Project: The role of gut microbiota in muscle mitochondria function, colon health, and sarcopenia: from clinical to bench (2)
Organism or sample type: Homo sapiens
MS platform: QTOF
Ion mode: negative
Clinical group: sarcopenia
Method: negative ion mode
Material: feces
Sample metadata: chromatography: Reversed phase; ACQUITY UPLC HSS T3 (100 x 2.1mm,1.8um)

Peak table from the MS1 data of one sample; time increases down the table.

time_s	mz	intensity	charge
519	514.336	5.0e2	-
520	448.232	5.1e2	-
520	510.234	4.2e2	-
521	537.254	1.3e3	1
521	927.541	4.3e2	-
521	385.238	3.1e2	-
521	160.936	4.4e2	-
521	534.278	3.4e2	-
521	210.999	3.1e2	-
523	170.887	5.2e2	-
523	257.819	3.2e2	-
525	255.821	3.7e2	-
525	212.910	2.8e2	-
526	497.292	1.0e3	1
526	612.258	1.0e3	-
526	530.300	1.0e3	1
526	480.308	8.0e2	-
526	271.227	7.5e2	-
526	548.206	3.6e2	-
528	483.311	5.3e2	-
528	500.912	2.9e2	-
529	204.970	2.8e2	-
530	255.196	4.9e2	-
530	197.190	3.8e2	-
531	211.946	5.4e2	-
531	198.907	2.6e2	-
531	199.902	3.9e2	-
532	197.906	9.2e2	-
532	257.818	3.8e2	-
533	295.228	6.1e2	-
533	119.947	3.1e2	-
534	243.790	3.6e2	-
535	495.276	6.0e2	-
535	143.991	3.2e2	-
538	355.263	5.2e2	-
538	531.366	3.7e2	-
538	219.845	3.6e2	-
538	141.017	9.1e2	-
538	500.912	2.9e2	-
539	192.957	2.7e2	-
541	536.206	4.6e2	-
541	212.910	3.6e2	-
542	257.211	1.1e3	-
542	525.323	5.6e2	-
543	612.894	2.7e2	-
543	170.887	3.9e2	-
544	649.211	8.3e2	1
544	466.292	4.7e2	-
544	497.293	4.1e2	-
544	607.245	3.6e2	-
544	269.211	6.5e2	-
544	539.339	4.8e2	-
545	634.264	1.1e3	1
545	631.290	4.9e2	-
545	689.204	4.0e2	-
546	429.296	5.7e2	-
546	297.243	1.1e3	-
546	345.243	1.1e3	-
548	211.171	3.6e2	-
548	612.893	2.6e2	-
549	371.257	7.5e2	-
550	485.325	7.2e2	-
550	500.912	3.3e2	-
552	201.025	3.9e2	-
552	143.991	2.7e2	-
552	211.946	2.4e2	-
553	255.791	2.4e2	-
553	59.015	5.5e2	-
553	101.002	4.4e2	-
553	269.210	2.7e2	-
555	466.292	9.3e2	-
555	313.237	4.7e2	-
555	471.276	4.0e2	-
556	515.206	3.9e2	-
556	773.566	1.0e3	1
556	435.310	9.3e2	-
556	560.192	9.1e2	-
556	433.247	7.3e2	-
556	538.127	3.6e2	-
556	523.249	2.7e2	-
557	497.292	2.5e2	-
557	103.977	8.3e2	-
557	457.292	7.1e2	-
557	557.199	4.0e2	-
557	138.891	2.9e2	-
557	119.947	2.4e2	-
560	201.802	3.6e2	-
560	143.991	2.4e2	-
561	247.170	1.1e3	-
561	197.906	5.3e2	-
561	568.360	1.2e3	1
561	571.334	1.1e3	1
561	544.315	6.7e2	-
561	626.274	6.5e2	1
561	59.015	5.2e2	-
562	201.025	3.7e2	-
563	462.297	9.7e2	-
563	269.211	4.3e2	-
564	536.311	3.4e2	-
564	248.903	3.4e2	-
564	101.002	5.0e2	-
564	255.196	3.2e2	-
564	249.963	2.9e2	-
565	213.186	1.2e3	-
566	373.274	5.8e2	-
566	351.252	3.1e2	-
567	199.170	8.2e2	-
567	257.211	3.4e2	-
567	612.892	2.8e2	-
568	216.880	3.8e2	-
568	983.989	3.5e2	-
569	201.802	3.2e2	-
570	469.331	3.3e2	-
570	201.906	6.1e2	-
571	201.025	2.8e2	-
572	293.173	6.1e2	-
576	119.947	3.6e2	-
576	269.212	3.1e2	-
577	471.346	7.0e2	-
578	222.952	3.1e2	-
578	271.227	8.3e2	-
578	295.227	3.7e2	-
579	281.247	6.5e2	-
579	538.326	3.8e2	-
579	227.201	5.0e2	-
579	197.907	3.3e2	-
580	537.322	1.3e3	-
580	497.291	2.8e2	-
581	253.793	7.3e2	-
581	249.962	3.0e2	-
581	535.307	1.2e3	1
581	155.865	9.3e2	-
581	255.791	5.0e2	-
582	234.819	7.0e2	-
583	554.308	1.3e3	1
583	138.890	3.7e2	-
584	567.261	6.9e2	-
584	216.880	4.5e2	-
584	218.876	3.7e2	-
584	82.954	3.4e2	-
584	961.650	1.3e3	1
584	297.152	2.6e2	-
585	867.608	7.7e2	-
585	575.138	5.3e2	-
585	199.851	4.9e2	-
585	214.859	4.4e2	-
585	463.180	5.7e2	-
585	162.914	5.1e2	-
585	433.248	4.3e2	-
586	460.266	1.3e3	1
586	773.566	1.1e3	1
586	97.931	6.1e2	-
586	212.910	6.0e2	-
586	515.206	3.6e2	-
586	612.893	4.1e2	-
588	271.226	3.7e2	-
588	160.936	3.0e2	-
589	480.307	4.4e2	-
589	505.307	3.7e2	-
589	295.263	3.2e2	-
589	249.963	2.8e2	-
589	786.839	2.5e2	-
591	357.216	3.6e2	-
591	384.236	8.1e2	-
591	381.260	5.4e2	-
591	82.954	3.3e2	-
593	225.185	5.6e2	-
593	253.793	1.1e3	-
593	201.906	5.1e2	-
593	227.201	3.9e2	-
593	141.017	3.7e2	-
594	455.276	4.5e2	-
594	174.966	3.4e2	-
595	558.175	4.7e2	-
596	458.251	8.8e2	-
596	433.293	7.1e2	-
596	431.231	3.3e2	-
597	589.300	4.0e2	-
598	591.316	7.1e2	-
598	157.862	4.1e2	-
598	980.012	3.5e2	-
598	786.837	3.0e2	-
599	652.296	3.5e2	-
599	389.268	7.0e2	-
599	154.868	5.2e2	-
600	174.840	3.6e2	-
600	172.843	3.2e2	-
600	298.162	2.8e2	-
600	227.201	4.9e2	-
600	141.016	2.8e2	-
602	249.962	3.6e2	-
603	265.147	1.2e3	-
604	469.330	4.0e2	-
604	311.168	3.0e2	-
605	983.988	3.3e2	-
605	333.219	1.3e3	-
605	335.217	4.5e2	-
605	379.245	3.7e2	-
606	382.219	4.0e2	-
606	689.219	2.8e2	-
607	213.186	1.0e3	-
607	589.300	8.9e2	-
607	197.962	5.6e2	-
607	650.279	5.4e2	-
607	705.220	3.8e2	-
608	652.295	4.6e2	-
608	174.839	3.5e2	-
609	172.843	4.5e2	-
610	271.226	7.2e2	-
610	786.839	3.0e2	-
612	251.200	7.9e2	-
612	467.314	5.2e2	-
613	507.312	4.2e2	-
613	464.313	3.9e2	-
614	768.861	4.4e2	-
615	983.988	3.7e2	-
616	589.300	5.7e2	-
616	172.843	4.8e2	-
616	652.295	3.9e2	-
616	154.868	3.4e2	-
617	255.790	9.6e2	1
617	174.839	4.2e2	-
617	157.863	3.9e2	-
619	275.201	5.6e2	-
620	495.275	3.5e2	-
621	217.854	2.8e2	-
623	499.308	3.6e2	-
623	466.278	3.6e2	-
623	101.925	3.4e2	-
624	239.201	1.4e3	-
624	403.284	6.9e2	-
625	249.963	3.5e2	-
627	174.967	3.2e2	-
628	786.838	3.0e2	-
630	277.216	1.3e3	-
630	217.854	2.9e2	-
631	227.201	1.1e3	-
632	101.925	3.5e2	-
633	138.890	2.9e2	-
633	409.250	6.9e2	-
633	254.793	3.2e2	-
634	236.816	5.7e2	-
634	60.988	5.2e2	-
634	199.850	5.0e2	-
634	285.243	3.3e2	-
635	197.962	4.0e2	-
636	235.820	3.4e2	-
638	227.201	1.2e3	-
640	101.925	2.7e2	-
642	654.306	4.1e2	-
643	599.365	9.8e2	1
643	357.278	3.0e2	-
643	114.990	3.7e2	-
646	327.232	7.0e2	-
648	483.239	3.8e2	-
649	253.217	8.7e2	-
649	628.869	3.1e2	-
651	365.245	2.9e2	-
652	311.168	9.8e2	-
653	253.793	5.5e2	-
653	255.791	3.8e2	-
654	303.232	5.1e2	-
655	159.919	3.5e2	-
655	786.838	3.2e2	-
655	299.906	3.1e2	-
655	190.944	2.4e2	-
657	138.890	4.6e2	-
658	162.913	6.9e2	-
658	258.863	5.8e2	-
660	236.816	6.7e2	-
661	114.989	2.9e2	-
662	497.255	4.3e2	-
662	365.245	9.7e2	-
662	367.242	3.5e2	-
662	628.872	2.3e2	-
663	279.232	1.2e3	-
663	113.926	4.3e2	-
663	156.944	5.8e2	-
663	160.939	4.2e2	-
663	84.939	4.0e2	-
663	195.810	3.2e2	-
664	199.850	4.7e2	-
664	197.962	2.8e2	-
666	241.216	7.5e2	-
667	529.866	6.2e2	-
668	235.820	4.6e2	-
668	581.220	2.9e2	-
669	482.301	5.5e2	-
669	566.275	2.6e2	-
672	483.311	4.1e2	-
674	174.967	3.9e2	-
674	79.958	2.9e2	-
676	253.793	4.6e2	-
677	255.790	3.6e2	-
678	155.865	3.6e2	-
679	156.944	3.2e2	-
680	325.183	1.2e3	-
680	612.893	4.0e2	-
682	79.958	3.6e2	-
683	339.199	6.5e2	-
683	258.863	3.3e2	-
684	786.838	3.6e2	-
689	634.888	5.8e2	-
689	190.944	3.0e2	-
691	146.966	3.8e2	-
693	258.863	4.3e2	-
693	628.871	2.8e2	-
693	132.900	1.2e3	-
693	268.953	9.0e2	-
693	160.939	4.0e2	-
694	137.892	1.1e3	-
694	955.967	3.5e2	-
697	103.977	3.0e2	-
698	339.199	3.7e2	-
702	628.871	2.7e2	-
702	226.978	8.3e2	-
702	282.251	5.4e2	-
703	983.988	2.7e2	-
703	284.931	6.7e2	-
703	469.912	3.8e2	-
704	153.868	3.1e2	-
707	79.958	3.0e2	-
707	955.967	2.6e2	-
709	520.908	9.8e2	-
710	469.912	3.2e2	-
711	514.891	1.1e3	-
711	364.938	8.3e2	-
711	393.276	5.0e2	-
712	650.865	5.9e2	-
712	204.970	5.7e2	-
713	770.861	4.8e2	-
713	500.912	4.8e2	-
714	1036.991	7.1e2	-
715	469.911	3.2e2	-
717	299.906	3.1e2	-
717	983.988	2.9e2	-
718	363.941	9.9e2	-
718	269.248	9.5e2	-
720	114.990	4.2e2	-
721	249.963	4.9e2	-
722	110.984	1.0e3	-
723	137.892	4.6e2	-
724	243.916	4.0e2	-
724	170.945	3.6e2	-
724	197.962	1.3e3	-
724	201.906	1.3e3	-
724	103.977	1.1e3	-
724	156.944	8.6e2	-
724	119.947	7.9e2	-
724	485.280	6.1e2	-
724	97.931	5.9e2	-
725	84.938	4.9e2	-
725	79.958	4.7e2	-
725	198.931	5.9e2	-
725	389.266	5.7e2	-
726	493.292	8.7e2	-
726	138.019	4.9e2	-
726	467.277	3.7e2	-
726	101.002	1.3e3	-
726	156.991	8.7e2	-
726	351.250	6.1e2	-
726	363.250	5.4e2	-
727	281.248	1.1e3	-
727	255.232	5.1e2	-
727	381.008	1.3e3	-
727	269.248	1.2e3	-
727	365.030	8.7e2	-
728	157.035	1.3e3	-
728	397.007	8.9e2	-
728	538.996	5.5e2	-
729	599.005	1.0e3	-
729	346.011	1.0e3	-
729	756.993	6.2e2	-
729	774.968	5.4e2	-
729	254.997	4.6e2	-
729	361.988	8.5e2	-
729	696.980	4.8e2	-
729	618.974	4.0e2	-
729	412.985	3.7e2	-
729	676.987	3.3e2	-
730	536.972	1.3e3	-
730	848.956	1.1e3	-
730	235.977	1.0e3	-
730	174.993	7.8e2	-
730	694.960	7.3e2	-
730	334.974	6.1e2	-
730	129.023	5.3e2	-
730	396.957	5.2e2	-
730	832.979	4.5e2	-
730	428.963	4.3e2	-
730	352.941	4.2e2	-
730	930.958	4.0e2	-
730	708.940	1.3e3	-
730	156.982	1.1e3	-
730	632.955	9.9e2	-
730	710.936	7.6e2	-
730	790.943	7.4e2	-
730	866.929	6.1e2	-
730	554.945	5.8e2	-
730	570.920	4.7e2	-
